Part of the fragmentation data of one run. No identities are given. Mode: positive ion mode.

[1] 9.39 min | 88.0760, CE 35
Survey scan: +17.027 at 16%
strong (>30%): 72.081
medium (5-30%): 50.582 60.285 62.659 74.546

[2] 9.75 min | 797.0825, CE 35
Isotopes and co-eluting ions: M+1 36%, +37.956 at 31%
strong (>30%): 56.109 58.452 63.724 69.001 85.737 86.240 91.284 91.290 98.757 160.062

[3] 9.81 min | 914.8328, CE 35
strong (>30%): 287.054 305.064 331.044
medium (5-30%): 154.939 190.221 243.066 261.076 349.054 452.359 531.955

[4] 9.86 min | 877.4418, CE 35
strong (>30%): 160.060 293.097
medium (5-30%): 132.065
weak (<5%): 92.114 92.999 183.837 247.093 404.335 556.610

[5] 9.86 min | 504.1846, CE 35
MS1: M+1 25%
strong (>30%): 212.095

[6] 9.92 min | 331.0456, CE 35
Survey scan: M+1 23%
strong (>30%): 199.075 225.054 243.065 269.044 287.054
medium (5-30%): 56.965 164.022 217.086 261.074 305.063

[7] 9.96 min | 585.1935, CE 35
strong (>30%): 160.060
medium (5-30%): 132.065 293.097
weak (<5%): 247.092

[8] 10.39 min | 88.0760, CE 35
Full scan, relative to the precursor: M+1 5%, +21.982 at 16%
strong (>30%): 72.082
medium (5-30%): 53.652 56.364 72.351

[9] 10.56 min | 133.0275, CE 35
strong (>30%): 70.066 88.022 116.071
medium (5-30%): 85.934

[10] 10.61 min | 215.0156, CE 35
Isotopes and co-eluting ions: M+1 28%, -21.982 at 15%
strong (>30%): 215.016
medium (5-30%): 50.909 53.986 66.042

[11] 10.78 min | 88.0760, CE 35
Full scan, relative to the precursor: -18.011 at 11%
strong (>30%): 66.600 72.081 76.024
medium (5-30%): 51.899 52.781

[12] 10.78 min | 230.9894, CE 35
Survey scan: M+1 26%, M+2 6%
strong (>30%): 95.961 141.000 158.027 171.048

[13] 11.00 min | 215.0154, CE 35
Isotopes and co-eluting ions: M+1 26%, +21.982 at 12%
strong (>30%): 215.016
medium (5-30%): 58.062 74.097 169.011

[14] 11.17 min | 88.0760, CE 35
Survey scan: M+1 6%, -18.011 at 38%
strong (>30%): 57.407 72.081

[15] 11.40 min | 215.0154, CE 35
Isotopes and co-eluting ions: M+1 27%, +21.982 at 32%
strong (>30%): 215.016
medium (5-30%): 68.885 142.004 164.932

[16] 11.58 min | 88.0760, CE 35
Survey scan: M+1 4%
strong (>30%): 52.841 58.252 69.668 72.081 82.504

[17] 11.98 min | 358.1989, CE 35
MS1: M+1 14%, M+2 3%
strong (>30%): 212.094

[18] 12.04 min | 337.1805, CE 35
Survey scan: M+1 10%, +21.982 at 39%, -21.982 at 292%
strong (>30%): 191.076

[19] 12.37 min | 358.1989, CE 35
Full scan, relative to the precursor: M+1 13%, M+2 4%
strong (>30%): 212.094

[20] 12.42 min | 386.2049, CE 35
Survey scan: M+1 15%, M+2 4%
strong (>30%): 175.119 212.095
medium (5-30%): 116.071
weak (<5%): 60.056 70.065 130.097 158.092

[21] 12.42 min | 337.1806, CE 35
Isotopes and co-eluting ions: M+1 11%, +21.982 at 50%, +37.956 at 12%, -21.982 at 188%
strong (>30%): 191.076

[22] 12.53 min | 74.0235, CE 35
strong (>30%): 60.176 64.252

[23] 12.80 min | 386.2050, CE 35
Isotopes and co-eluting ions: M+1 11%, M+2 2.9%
strong (>30%): 175.119 212.094
weak (<5%): 60.056 70.066 116.071 130.097 157.109 158.092

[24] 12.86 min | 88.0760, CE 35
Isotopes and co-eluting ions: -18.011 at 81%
strong (>30%): 50.856 54.491 56.897 65.892 71.777 72.081 74.137 75.856

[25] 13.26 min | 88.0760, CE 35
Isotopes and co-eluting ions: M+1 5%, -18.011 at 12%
strong (>30%): 72.081
medium (5-30%): 57.048 58.066 83.907

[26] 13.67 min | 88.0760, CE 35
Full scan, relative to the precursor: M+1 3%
strong (>30%): 52.559 65.809 72.081 73.779 81.921
medium (5-30%): 59.261 71.191

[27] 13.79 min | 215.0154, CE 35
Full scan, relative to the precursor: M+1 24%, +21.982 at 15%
strong (>30%): 83.010 203.025 215.016

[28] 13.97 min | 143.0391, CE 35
strong (>30%): 120.024
medium (5-30%): 97.008
weak (<5%): 102.014

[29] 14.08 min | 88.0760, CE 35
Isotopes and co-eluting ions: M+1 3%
strong (>30%): 59.699 60.372 65.523 66.725 72.081
medium (5-30%): 51.299

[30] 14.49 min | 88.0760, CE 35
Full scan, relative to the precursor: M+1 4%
strong (>30%): 72.081

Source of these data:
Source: Mus musculus
MS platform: Thermo Q Exactive Orbitrap
Preparation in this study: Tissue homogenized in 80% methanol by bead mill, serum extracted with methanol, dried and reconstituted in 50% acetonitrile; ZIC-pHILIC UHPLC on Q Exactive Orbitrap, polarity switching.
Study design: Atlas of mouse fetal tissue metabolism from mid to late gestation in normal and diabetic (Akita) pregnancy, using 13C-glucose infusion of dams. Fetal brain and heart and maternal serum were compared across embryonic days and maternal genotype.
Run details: material: maternal serum; treatment: 13C-glucose infusion of dam for 3 hours; health: diabetic pregnancy (hyperglycemic); time: embryonic day 18; genotype: Akita diabetic dam
Dataset: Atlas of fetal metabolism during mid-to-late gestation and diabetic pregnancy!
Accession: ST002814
